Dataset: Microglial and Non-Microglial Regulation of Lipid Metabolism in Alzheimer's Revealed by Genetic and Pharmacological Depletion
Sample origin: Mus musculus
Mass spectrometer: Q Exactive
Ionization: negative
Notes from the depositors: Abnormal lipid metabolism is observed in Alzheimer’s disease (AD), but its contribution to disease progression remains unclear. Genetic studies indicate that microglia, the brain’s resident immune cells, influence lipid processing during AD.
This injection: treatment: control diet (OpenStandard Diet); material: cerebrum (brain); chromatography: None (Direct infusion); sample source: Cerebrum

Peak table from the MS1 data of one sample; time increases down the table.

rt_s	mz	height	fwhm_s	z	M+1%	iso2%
173	794.567	1.6e4	8	-	-	-
173	559.470	1.5e4	4	-	-	-
173	806.930	1.5e4	5	-	-	-
173	795.441	1.4e4	3	-	-	-
173	664.346	1.4e4	8	-	-	-
173	951.422	1.4e4	8	-	-	-
173	725.993	1.3e4	8	-	-	-
174	993.421	2.4e4	4	-	-	-
174	702.962	1.2e4	6	-	-	-
174	659.383	1.2e4	6	-	-	-
174	759.432	3.4e4	5	-	-	-
174	917.924	2.5e4	15	-	-	-
175	942.418	3.0e4	12	-	-	-
175	983.916	2.9e4	6	-	-	-
175	784.935	2.6e4	6	-	-	-
175	791.933	2.5e4	10	-	-	-
175	618.446	2.3e4	9	-	-	-
175	879.604	2.2e4	10	-	-	-
175	834.559	2.0e4	13	-	-	-
175	751.436	2.0e4	12	-	-	-
175	628.909	1.9e4	25	-	-	-
175	797.547	1.9e4	8	-	-	-
175	804.952	1.8e4	14	-	-	-
175	842.588	1.7e4	15	-	-	-
175	678.462	1.6e4	9	-	-	-
175	693.943	1.6e4	13	-	-	-
175	860.635	1.5e4	6	-	-	-
175	844.604	1.5e4	7	3	137	-
175	661.544	1.4e4	9	-	-	-
175	934.422	1.4e4	3	-	-	-
175	969.943	1.3e4	6	-	-	-
175	777.561	1.2e4	6	-	-	-
175	984.418	1.2e4	9	-	-	-
175	743.539	1.2e4	5	-	-	-
175	924.921	3.1e4	7	-	-	-
175	812.540	3.1e4	6	-	-	-
175	810.436	3.0e4	7	-	-	-
175	727.507	2.6e4	12	-	-	-
175	831.535	2.3e4	13	-	-	-
175	796.510	2.2e4	4	-	-	-
175	840.932	2.1e4	18	-	-	-
175	940.924	2.0e4	10	-	-	-
175	815.561	2.0e4	7	-	-	-
175	854.495	1.9e4	12	-	-	-
175	635.448	1.8e4	6	-	-	-
175	727.001	1.7e4	12	-	-	-
175	901.426	1.6e4	7	-	-	-
175	695.461	1.6e4	7	-	-	-
175	834.947	1.4e4	12	-	-	-
175	801.545	1.3e4	11	-	-	-
175	876.621	1.1e4	3	-	-	-
176	723.977	1.7e4	8	-	-	-
176	742.955	1.1e4	4	-	-	-
176	834.484	1.5e4	4	-	-	-
176	720.400	1.2e4	5	-	-	-
177	867.928	3.7e4	9	-	-	-
177	933.920	3.1e4	9	-	-	-
177	591.949	3.1e4	17	-	-	-
177	892.422	3.0e4	6	-	-	-
177	736.483	2.8e4	11	-	-	-
177	733.933	2.7e4	12	-	-	-
177	741.941	2.6e4	8	-	-	-
177	957.921	2.5e4	9	-	-	-
177	720.516	2.4e4	12	-	-	-
177	725.490	2.3e4	6	-	-	-
177	772.985	2.2e4	13	-	-	-
177	857.928	2.1e4	14	-	-	-
177	768.437	1.7e4	4	-	-	-
177	925.423	1.7e4	8	-	-	-
177	743.940	1.7e4	9	-	-	-
177	887.608	1.7e4	10	-	-	-
177	944.884	1.7e4	6	-	-	-
177	868.429	1.6e4	4	-	-	-
177	937.938	1.6e4	11	-	-	-
177	826.553	1.5e4	12	-	-	-
177	893.930	1.5e4	8	-	-	-
177	609.451	1.4e4	11	-	-	-
177	752.846	1.4e4	9	-	-	-
177	892.484	1.3e4	14	-	-	-
177	834.566	1.3e4	10	-	-	-
177	770.950	2.3e4	12	-	-	-
177	920.940	2.3e4	12	-	-	-
179	840.562	3.0e4	10	-	-	-
179	735.978	2.4e4	12	-	-	-
179	844.890	1.5e4	13	-	-	-
180	996.971	3.8e4	12	-	-	-
180	794.947	3.6e4	10	-	-	-
180	658.379	3.4e4	12	-	-	-
180	737.994	3.4e4	6	-	-	-
180	816.529	3.4e4	10	1	51	-
180	942.805	3.4e4	5	-	-	-
180	824.936	3.3e4	12	-	-	-
180	862.605	3.3e4	5	-	-	-
180	910.550	3.2e4	6	-	-	-
180	722.511	3.1e4	12	-	-	-
180	768.954	3.1e4	5	-	-	-
180	722.451	3.1e4	6	-	-	-
180	971.939	3.0e4	10	-	-	-
180	742.536	3.0e4	6	-	-	-
180	791.936	2.8e4	5	-	-	-
180	748.985	2.7e4	10	-	-	-
180	660.952	2.7e4	12	-	-	-
180	758.531	2.7e4	12	-	-	-
180	792.542	2.5e4	10	-	-	-
180	700.525	2.5e4	6	-	-	-
180	716.520	2.4e4	6	-	-	-
180	983.809	2.4e4	7	-	-	-
180	721.500	2.4e4	5	-	-	-
180	746.485	2.4e4	2	-	-	-
180	807.498	2.4e4	12	-	-	-
180	760.484	2.3e4	14	-	-	-
180	785.550	2.3e4	12	-	-	-
180	747.977	2.2e4	6	-	-	-
180	961.936	2.2e4	11	-	-	-
180	896.978	2.2e4	12	-	-	-
180	844.559	2.2e4	10	-	-	-
180	862.651	2.2e4	5	-	-	-
180	798.534	2.2e4	6	-	-	-
180	757.383	2.1e4	13	-	-	-
180	623.295	2.0e4	13	-	-	-
180	778.899	2.0e4	10	-	-	-
180	836.576	2.0e4	11	-	-	-
180	586.495	2.0e4	14	-	-	-
180	754.572	2.0e4	13	-	-	-
180	720.469	1.9e4	10	-	-	-
180	803.561	1.9e4	12	-	-	-
180	678.463	1.9e4	7	-	-	-
180	993.924	1.8e4	16	-	-	-
180	788.522	1.8e4	2	-	-	-
180	841.499	1.7e4	12	-	-	-
180	866.923	1.7e4	6	-	-	-
180	780.528	1.6e4	5	-	-	-
180	765.524	1.6e4	16	-	-	-
180	826.513	1.6e4	14	-	-	-
180	794.566	1.5e4	7	-	-	-
180	878.892	1.5e4	4	-	-	-
180	894.887	1.5e4	15	-	-	-
180	700.497	1.4e4	14	-	-	-
180	853.843	1.4e4	6	-	-	-
180	860.635	1.4e4	7	-	-	-
180	710.948	3.7e4	5	-	-	-
180	905.618	3.0e4	5	-	-	-
180	728.558	2.8e4	9	-	-	-
180	776.558	2.8e4	5	1	56	-
180	575.465	2.5e4	10	-	-	-
180	844.640	2.3e4	11	1	63	-
180	597.426	1.8e4	10	-	-	-
180	795.441	1.6e4	7	-	-	-
180	598.495	1.5e4	12	-	-	-
180	819.515	1.5e4	6	-	-	-
180	960.425	1.2e4	3	-	-	-
181	574.313	2.1e4	12	-	-	-
181	585.471	1.8e4	8	-	-	-
181	876.621	1.7e4	5	-	-	-
181	967.921	1.5e4	14	-	-	-
181	976.782	1.5e4	10	-	-	-
181	657.532	1.4e4	6	-	-	-
181	736.390	1.4e4	9	-	-	-
181	834.429	1.1e4	5	-	-	-
181	610.281	1.1e4	7	-	-	-
182	737.491	3.1e4	12	-	-	-
182	830.531	2.9e4	13	-	-	-
182	796.510	2.1e4	5	-	-	-
182	765.565	2.0e4	5	-	-	-
182	906.924	1.8e4	2	-	-	-
182	863.608	1.8e4	10	-	-	-
182	841.531	1.6e4	9	-	-	-
182	802.513	1.6e4	12	-	-	-
182	712.438	1.5e4	4	-	-	-
182	713.491	1.4e4	5	-	-	-
182	601.514	1.3e4	8	-	-	-
182	659.383	1.3e4	3	-	-	-
182	768.543	1.2e4	5	-	-	-
182	691.525	1.2e4	4	-	-	-
182	673.391	1.0e4	3	-	-	-
182	738.501	3.1e4	10	-	-	-
182	739.378	2.5e4	7	-	-	-
182	892.530	2.4e4	3	-	-	-
182	772.483	1.8e4	18	-	-	-
182	674.946	1.7e4	14	-	-	-
182	860.432	1.6e4	8	-	-	-
182	582.281	1.2e4	9	-	-	-
183	600.254	2.6e4	6	-	-	-
183	593.234	2.5e4	19	-	-	-
183	907.924	1.9e4	14	-	-	-
183	812.578	1.9e4	22	-	-	-
183	726.499	1.8e4	13	-	-	-
183	773.993	1.7e4	3	-	-	-
183	787.852	1.4e4	7	-	-	-
183	826.557	1.3e4	6	-	-	-
183	944.884	1.1e4	4	-	-	-
184	743.940	1.0e4	3	-	-	-
186	598.707	1.1e4	5	-	-	-
187	635.448	1.2e4	3	-	-	-
187	730.951	9.0e3	6	-	-	-
187	902.950	1.9e4	4	-	-	-
187	598.494	1.9e4	7	-	-	-
187	854.589	1.7e4	3	-	-	-
187	876.620	1.7e4	7	-	-	-
187	634.335	1.5e4	8	-	-	-
187	610.282	1.4e4	5	-	-	-
187	784.483	1.3e4	14	-	-	-
187	887.476	1.2e4	4	-	-	-
187	982.840	1.2e4	9	-	-	-
187	878.892	1.1e4	5	-	-	-
188	629.372	3.1e4	7	-	-	-
188	722.511	2.7e4	8	-	-	-
188	809.515	2.7e4	8	-	-	-
188	983.809	2.7e4	3	1	75	-
188	773.491	2.5e4	7	-	-	-
188	765.565	2.4e4	7	-	-	-
188	735.475	2.4e4	6	-	-	-
188	894.941	2.2e4	4	-	-	-
188	918.945	2.2e4	8	-	-	-
188	844.604	2.1e4	8	-	-	-
188	726.499	2.0e4	11	-	-	-
188	774.936	2.0e4	3	-	-	-
188	856.507	1.9e4	11	-	-	-
188	826.513	1.8e4	7	-	-	-
188	713.993	1.6e4	5	-	-	-
188	970.840	1.2e4	9	-	-	-
188	699.494	3.8e4	8	1	57	-
188	728.557	3.5e4	4	1	45	-
188	800.542	3.5e4	8	-	-	-
188	809.550	3.5e4	7	-	-	-
188	700.525	3.4e4	4	-	-	-
188	650.401	3.4e4	7	-	-	-
188	744.552	3.2e4	8	-	-	-
188	758.531	3.2e4	7	1	59	-
188	797.530	3.1e4	8	-	-	-
188	822.525	3.0e4	7	-	-	-
188	620.417	3.0e4	6	-	-	-
188	852.573	2.8e4	7	1	45	-
188	716.520	2.8e4	7	-	-	-
188	975.779	2.7e4	7	1	68	-
188	724.985	2.7e4	8	1	48	-
188	907.635	2.7e4	6	-	-	-
188	817.533	2.6e4	8	-	-	-
188	679.357	2.6e4	7	-	-	-
188	854.494	2.6e4	7	1	77	-
188	861.546	2.5e4	6	-	-	-
188	661.544	2.4e4	7	-	-	-
188	846.525	2.4e4	7	-	-	-
188	830.589	2.4e4	7	-	-	-
188	887.607	2.3e4	3	-	-	-
188	818.529	2.3e4	8	-	-	-
188	575.442	2.3e4	7	-	-	-
188	892.485	2.2e4	7	-	-	-
188	727.507	2.2e4	8	-	-	-
188	806.544	2.2e4	6	-	-	-
188	730.545	2.1e4	19	-	-	-
188	723.261	2.0e4	9	-	-	-
188	736.438	2.0e4	8	-	-	-
188	860.635	1.9e4	7	-	-	-
188	664.346	1.8e4	8	-	-	-
188	736.390	1.8e4	6	-	-	-
188	861.942	1.8e4	8	-	-	-
188	911.556	1.8e4	10	-	-	-
188	743.540	1.7e4	4	-	-	-
188	807.532	1.7e4	6	-	-	-
188	602.507	1.7e4	6	-	-	-
188	777.561	1.6e4	8	-	-	-
188	871.531	1.6e4	3	-	-	-
188	795.515	1.6e4	5	-	-	-
188	782.495	1.5e4	7	-	-	-
188	749.407	1.4e4	5	-	-	-
188	977.930	1.3e4	5	-	-	-
189	683.936	1.1e4	4	-	-	-
190	623.295	1.8e4	8	-	-	-
190	750.497	2.7e4	7	2	84	-
190	713.491	1.4e4	9	-	-	-
190	751.436	1.3e4	4	-	-	-
190	741.379	1.2e4	4	-	-	-
190	720.401	8.8e3	4	-	-	-
190	774.961	8.3e3	6	-	-	-
190	633.324	8.0e3	4	-	-	-
191	741.941	3.3e4	7	-	-	-
191	828.896	2.5e4	5	-	-	-
191	783.930	2.4e4	7	-	-	-
191	796.985	2.1e4	7	-	-	-
191	754.572	2.0e4	8	-	-	-
191	727.001	1.8e4	3	-	-	-
191	853.843	1.7e4	8	-	-	-
191	819.515	1.6e4	3	-	-	-
191	718.441	1.6e4	4	-	-	-
191	593.285	1.5e4	6	-	-	-
191	959.865	1.1e4	5	-	-	-
191	742.954	9.6e3	3	-	-	-
191	978.885	9.6e3	7	-	-	-
192	591.949	2.9e4	8	-	-	-
192	942.419	2.8e4	7	-	-	-
192	812.538	2.7e4	6	-	-	-
192	576.447	2.5e4	7	-	-	-
192	747.477	2.4e4	10	-	-	-
192	736.985	2.2e4	4	-	-	-
192	744.951	2.0e4	7	-	-	-
192	843.932	1.7e4	4	-	-	-
192	784.985	1.6e4	8	-	-	-
192	826.557	1.4e4	4	-	-	-
192	553.184	1.2e4	20	-	-	-
192	588.301	1.2e4	4	-	-	-
192	719.397	3.7e4	8	-	-	-
192	776.558	3.4e4	7	-	-	-
192	844.560	3.0e4	8	-	-	-
192	660.551	3.0e4	3	-	-	-
192	792.542	2.9e4	7	-	-	-
192	586.495	2.9e4	5	-	-	-
192	724.483	2.7e4	8	-	-	-
192	860.589	2.7e4	7	-	-	-
192	761.993	2.6e4	22	-	-	-
192	917.925	2.5e4	5	-	-	-
192	760.985	2.5e4	8	-	-	-
192	834.559	2.4e4	8	-	-	-
192	943.801	2.4e4	3	-	-	-
192	836.941	2.4e4	7	-	-	-
192	796.510	2.3e4	7	-	-	-
192	773.993	2.3e4	9	-	-	-
192	832.605	2.3e4	4	-	-	-
192	823.579	2.2e4	8	-	-	-
192	974.828	2.0e4	8	-	-	-
192	695.461	2.0e4	8	-	-	-
192	940.826	1.9e4	9	-	-	-
192	975.417	1.9e4	4	-	-	-
192	728.009	1.8e4	4	-	-	-
192	640.344	1.6e4	9	-	-	-
192	678.402	1.5e4	4	-	-	-
192	952.946	1.3e4	5	-	-	-
192	834.930	1.3e4	5	-	-	-
192	560.959	1.2e4	3	-	-	-
192	871.947	1.2e4	14	-	-	-
195	734.468	7.0e3	2	-	-	-
195	884.425	1.1e4	8	-	-	-
196	735.475	2.5e4	3	-	-	-
196	878.892	1.3e4	4	-	-	-
198	876.873	1.2e4	9	-	-	-
198	969.943	1.2e4	5	-	-	-
198	866.922	9.8e3	5	-	-	-
198	660.952	2.7e4	13	-	-	-
198	791.927	2.4e4	6	-	-	-
198	924.921	2.0e4	4	-	-	-
198	561.216	1.5e4	11	-	-	-
199	791.936	3.1e4	14	-	-	-
199	811.895	2.2e4	14	-	-	-
199	723.475	1.6e4	7	-	-	-
199	944.884	1.5e4	5	-	-	-
199	759.475	1.5e4	6	-	-	-
199	806.930	1.2e4	9	-	-	-
199	720.401	1.1e4	3	-	-	-
199	702.962	1.1e4	3	-	-	-
199	782.495	1.1e4	9	-	-	-
199	792.433	9.4e3	3	-	-	-
199	643.552	9.0e3	3	-	-	-
199	551.187	3.0e4	10	-	-	-
199	977.930	9.0e3	6	-	-	-
200	907.924	2.0e4	5	-	-	-
200	834.930	1.5e4	4	-	-	-
200	793.936	1.5e4	9	-	-	-
200	559.470	1.1e4	5	-	-	-
200	565.517	1.0e4	6	-	-	-
200	686.855	1.7e4	17	-	-	-
200	922.918	1.6e4	8	-	-	-
200	692.444	1.4e4	14	-	-	-
200	560.958	1.3e4	8	-	-	-
200	609.452	1.3e4	5	-	-	-
200	582.281	1.2e4	8	-	-	-
200	727.443	1.1e4	5	-	-	-
200	758.495	1.0e4	6	-	-	-
200	982.861	9.8e3	5	-	-	-
200	842.948	9.5e3	5	-	-	-
201	608.941	1.7e4	6	-	-	-
201	678.463	1.3e4	16	-	-	-
201	969.943	1.3e4	3	-	-	-
201	807.930	1.2e4	9	-	-	-
202	759.432	3.3e4	7	-	-	-
202	943.425	3.2e4	10	-	-	-
202	576.446	3.1e4	10	-	-	-
202	601.950	2.9e4	10	-	-	-
203	577.453	3.4e4	13	-	-	-
203	728.902	2.9e4	6	-	-	-
203	765.565	2.2e4	10	-	-	-
203	937.938	2.0e4	6	-	-	-
203	635.447	1.8e4	10	-	-	-
203	674.945	1.7e4	10	-	-	-
203	894.887	1.3e4	10	-	-	-
203	651.442	1.3e4	6	-	-	-
203	610.281	1.1e4	8	-	-	-
204	860.635	1.7e4	5	-	-	-
204	802.956	1.6e4	9	-	-	-
204	695.906	1.5e4	12	-	-	-
204	834.946	1.2e4	13	-	-	-
204	704.958	1.2e4	4	-	-	-
204	928.888	1.0e4	4	-	-	-
205	780.948	3.5e4	9	-	-	-
205	600.944	3.3e4	10	-	-	-
205	751.544	3.1e4	10	-	-	-
205	824.935	3.1e4	25	-	-	-
205	844.639	3.1e4	5	1	45	-
205	971.940	3.0e4	9	-	-	-
205	770.525	2.7e4	10	-	-	-
205	778.573	2.5e4	9	-	-	-
